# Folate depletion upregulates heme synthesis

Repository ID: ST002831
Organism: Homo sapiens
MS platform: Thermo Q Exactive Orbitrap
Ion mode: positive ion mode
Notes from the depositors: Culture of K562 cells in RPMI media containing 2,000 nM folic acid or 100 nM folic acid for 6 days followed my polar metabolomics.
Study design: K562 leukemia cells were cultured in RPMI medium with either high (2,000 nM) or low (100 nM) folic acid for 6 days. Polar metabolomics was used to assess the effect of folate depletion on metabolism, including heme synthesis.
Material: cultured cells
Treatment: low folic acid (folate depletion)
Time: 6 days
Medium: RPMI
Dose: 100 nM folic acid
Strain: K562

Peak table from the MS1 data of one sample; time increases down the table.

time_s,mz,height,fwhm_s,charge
1156,128.915,2.1e5,11,-
1160,144.928,3.6e5,15,-
1160,140.972,3.2e5,50,-
1160,711.757,1.1e5,9,-
1169,356.856,3.7e5,11,-
1169,396.849,3.5e5,9,-
1169,462.821,2.4e5,9,-
1169,568.785,1.9e5,9,-
1169,502.814,1.7e5,9,-
1171,250.892,6.0e5,11,-
1171,290.884,5.5e5,11,-
1171,184.920,2.8e5,13,-
1171,94.930,2.6e5,7,-
1171,372.830,2.3e5,9,-
1171,478.795,2.2e5,9,-
1173,266.866,5.8e5,11,-
1173,306.858,4.0e5,9,-
1173,428.797,2.0e5,9,-
1173,388.804,1.8e5,11,-
1175,322.832,3.4e5,9,-
1175,404.778,1.6e5,11,-
1175,444.771,1.3e5,9,-
1178,129.139,8.2e5,7,-
1178,282.840,6.3e5,18,-
1178,78.956,5.0e5,28,-
1178,200.894,3.0e5,15,-
1180,96.928,5.6e5,7,-
1180,338.806,3.1e5,15,-
1180,420.752,1.9e5,22,-
1180,284.838,1.5e5,18,-
1180,333.166,1.3e5,44,-
1180,382.796,1.1e5,13,-
1182,558.665,1.1e5,35,-
1184,298.814,1.5e6,22,-
1184,216.868,8.3e5,22,-
1184,129.139,8.3e5,11,-
1184,354.780,5.8e5,22,-
1184,300.812,4.2e5,22,-
1184,398.770,2.4e5,20,-
1184,218.866,2.1e5,22,-
1184,498.727,1.5e5,24,-
1184,536.684,1.4e5,28,-
1184,260.858,1.2e5,20,-
1184,574.638,1.2e5,28,-
1186,332.162,5.8e5,46,-
1186,243.981,4.6e5,37,-
1186,436.726,3.3e5,24,-
1186,514.701,2.4e5,17,-
1186,356.778,2.2e5,20,-
1186,278.830,2.0e5,17,-
1186,723.238,1.9e5,24,1
1186,176.883,1.6e5,13,-
1186,198.923,1.5e5,44,-
1186,438.724,1.4e5,20,-
1186,552.657,1.4e5,20,-
1186,232.041,1.0e5,37,-
1186,492.693,1.0e5,31,-
1186,508.667,1.0e5,20,-
1189,232.842,1.4e6,17,-
1189,370.754,7.7e5,17,-
1189,276.832,6.6e5,17,-
1189,343.145,6.0e5,35,2
1189,180.872,4.4e5,17,-
1189,414.744,4.4e5,17,-
1189,376.788,4.3e5,17,-
1189,234.840,4.3e5,17,-
1189,372.752,3.5e5,17,-
1189,452.700,3.0e5,20,-
1189,138.920,2.3e5,24,-
1189,576.701,2.1e5,20,-
1189,476.745,2.0e5,17,-
1189,378.786,1.9e5,13,-
1189,416.742,1.9e5,17,-
1189,454.698,1.6e5,15,-
1189,194.877,1.4e5,24,-
1189,318.783,1.3e5,15,-
1189,560.727,1.3e5,22,-
1189,516.699,1.2e5,17,-
1189,614.656,1.2e5,20,-
1189,172.920,1.2e5,26,-
1189,590.612,1.2e5,17,-
1189,638.701,1.2e5,20,-
1189,578.699,1.1e5,20,-
1193,176.884,1.8e5,13,-
1193,119.086,1.2e5,22,-
1197,252.049,1.4e5,44,-
1199,277.095,1.6e5,44,-
1204,129.139,8.9e5,63,-
1210,119.086,1.1e5,15,-
1215,74.097,5.3e5,15,1
1215,143.040,3.0e5,28,-
1217,266.866,1.8e5,24,-
1217,322.832,1.3e5,22,-
1219,144.928,7.7e5,37,-
1219,119.086,1.1e5,7,-
1221,74.097,3.7e5,9,-
1226,250.892,1.3e5,33,-
1232,102.013,1.6e5,46,-
1235,74.097,3.7e5,11,-
1239,143.040,3.5e5,11,-
1250,143.040,3.8e5,11,-
1252,128.954,8.2e5,35,-
